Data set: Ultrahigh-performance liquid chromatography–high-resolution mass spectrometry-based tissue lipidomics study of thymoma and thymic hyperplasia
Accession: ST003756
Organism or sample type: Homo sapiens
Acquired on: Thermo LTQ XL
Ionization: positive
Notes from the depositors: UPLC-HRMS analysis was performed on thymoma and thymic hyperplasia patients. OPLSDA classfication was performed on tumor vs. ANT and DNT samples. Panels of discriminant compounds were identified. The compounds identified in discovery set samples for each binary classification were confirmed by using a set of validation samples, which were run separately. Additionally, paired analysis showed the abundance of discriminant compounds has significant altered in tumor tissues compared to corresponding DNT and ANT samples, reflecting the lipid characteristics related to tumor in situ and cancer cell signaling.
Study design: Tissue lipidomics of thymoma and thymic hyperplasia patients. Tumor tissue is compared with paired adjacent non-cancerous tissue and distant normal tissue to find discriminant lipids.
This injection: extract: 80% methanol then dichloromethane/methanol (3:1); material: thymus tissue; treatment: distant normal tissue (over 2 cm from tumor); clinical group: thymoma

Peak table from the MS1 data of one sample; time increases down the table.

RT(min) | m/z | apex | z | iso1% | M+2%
14.73 | 198.693 | 7.0e3 | - | - | -
14.73 | 847.621 | 4.6e3 | - | - | -
14.73 | 794.753 | 4.6e3 | - | - | -
14.73 | 966.032 | 3.9e3 | - | - | -
14.73 | 198.697 | 3.3e3 | - | - | -
14.73 | 852.726 | 3.0e3 | - | - | -
14.75 | 978.829 | 5.5e3 | - | - | -
14.75 | 1044.765 | 4.5e3 | - | - | -
14.75 | 966.794 | 3.6e3 | - | - | -
14.75 | 644.636 | 3.2e3 | - | - | -
14.75 | 916.757 | 3.1e3 | - | - | -
14.75 | 250.972 | 2.8e3 | - | - | -
14.75 | 246.242 | 2.7e3 | - | - | -
14.75 | 824.694 | 2.6e3 | - | - | -
14.77 | 823.664 | 7.6e3 | - | - | -
14.77 | 573.489 | 4.5e3 | - | - | -
14.77 | 999.037 | 4.2e3 | - | - | -
14.77 | 833.705 | 3.0e3 | - | - | -
14.77 | 1072.795 | 2.8e3 | - | - | -
14.77 | 965.780 | 2.7e3 | - | - | -
14.78 | 709.513 | 2.7e4 | - | - | -
14.78 | 608.595 | 1.0e4 | 1 | 29 | -
14.78 | 871.643 | 8.8e3 | 1 | 59 | -
14.78 | 878.697 | 8.5e3 | 1 | 55 | -
14.78 | 947.770 | 6.8e3 | - | - | -
14.78 | 682.485 | 5.7e3 | - | - | -
14.78 | 846.618 | 5.5e3 | - | - | -
14.78 | 431.382 | 4.5e3 | - | - | -
14.78 | 955.775 | 4.4e3 | - | - | -
14.78 | 1013.378 | 3.8e3 | - | - | -
14.78 | 918.735 | 3.5e3 | - | - | -
14.78 | 836.697 | 2.7e3 | - | - | -
14.78 | 1002.828 | 2.7e3 | - | - | -
14.78 | 114.054 | 2.7e3 | - | - | -
14.80 | 598.575 | 2.1e4 | - | - | -
14.80 | 620.632 | 1.9e4 | 1 | 44 | -
14.80 | 948.783 | 1.6e4 | 1 | 61 | -
14.80 | 696.611 | 9.0e3 | 1 | 52 | -
14.80 | 201.008 | 4.6e3 | - | - | -
14.80 | 695.598 | 4.2e3 | - | - | -
14.80 | 490.423 | 4.2e3 | - | - | -
14.80 | 741.641 | 3.1e3 | - | - | -
14.80 | 776.651 | 3.0e3 | - | - | -
14.82 | 634.611 | 2.3e4 | 1 | 34 | -
14.82 | 550.626 | 1.6e4 | 1 | 34 | -
14.82 | 668.580 | 6.9e3 | - | - | -
14.82 | 679.668 | 6.6e3 | - | - | -
14.82 | 518.454 | 5.7e3 | - | - | -
14.82 | 698.589 | 3.3e3 | - | - | -
14.82 | 894.738 | 3.1e3 | - | - | -
14.82 | 724.606 | 2.7e3 | - | - | -
14.83 | 619.525 | 2.8e4 | 1 | 37 | -
14.83 | 667.506 | 1.5e4 | 1 | 35 | -
14.83 | 722.626 | 1.2e4 | 1 | 49 | -
14.83 | 946.767 | 1.1e4 | - | - | -
14.83 | 920.752 | 9.7e3 | 1 | 55 | -
14.83 | 579.532 | 6.5e3 | 1 | 55 | -
14.83 | 663.450 | 5.7e3 | - | - | -
14.83 | 635.498 | 4.7e3 | - | - | -
14.83 | 198.686 | 4.5e3 | - | - | -
14.83 | 801.487 | 3.7e3 | - | - | -
14.83 | 712.606 | 3.2e3 | - | - | -
14.83 | 172.152 | 2.6e3 | - | - | -
14.85 | 636.627 | 3.3e4 | 1 | 30 | -
14.85 | 800.709 | 1.6e4 | 1 | 55 | -
14.85 | 974.798 | 1.4e4 | 1 | 60 | -
14.85 | 755.653 | 1.2e4 | 1 | 36 | -
14.85 | 694.595 | 9.1e3 | - | - | -
14.85 | 720.611 | 4.2e3 | - | - | -
14.85 | 780.632 | 3.9e3 | 1 | 55 | -
14.85 | 846.714 | 3.7e3 | 1 | 76 | -
14.85 | 852.684 | 3.1e3 | - | - | -
14.85 | 992.810 | 3.0e3 | - | - | -
14.85 | 796.663 | 2.9e3 | - | - | -
14.85 | 648.459 | 2.6e3 | - | - | -
14.87 | 680.478 | 4.1e4 | 1 | 41 | -
14.87 | 666.601 | 1.9e4 | 1 | 44 | -
14.87 | 599.578 | 8.9e3 | - | - | -
14.87 | 876.725 | 8.5e3 | 1 | 49 | -
14.87 | 600.517 | 7.7e3 | - | - | -
14.87 | 754.653 | 4.7e3 | - | - | -
14.87 | 809.703 | 4.4e3 | - | - | -
14.87 | 879.744 | 4.3e3 | - | - | -
14.87 | 124.039 | 4.0e3 | - | - | -
14.87 | 997.305 | 3.0e3 | - | - | -
14.87 | 748.643 | 2.8e3 | - | - | -
14.87 | 218.211 | 2.8e3 | - | - | -
14.88 | 645.540 | 8.6e3 | 1 | 43 | -
14.88 | 694.632 | 6.2e3 | 1 | 56 | -
14.88 | 180.101 | 4.2e3 | - | - | -
14.88 | 854.705 | 4.0e3 | - | - | -
14.88 | 737.544 | 3.7e3 | - | - | -
14.88 | 661.513 | 3.1e3 | - | - | -
14.88 | 180.080 | 2.6e3 | - | - | -
14.90 | 130.122 | 3.0e3 | - | - | -
14.90 | 146.173 | 2.7e3 | - | - | -
14.90 | 152.070 | 2.5e3 | - | - | -
14.92 | 677.690 | 2.5e4 | 1 | 37 | -
14.92 | 1136.800 | 1.0e4 | 1 | 65 | -
14.92 | 850.709 | 4.2e3 | 1 | 71 | -
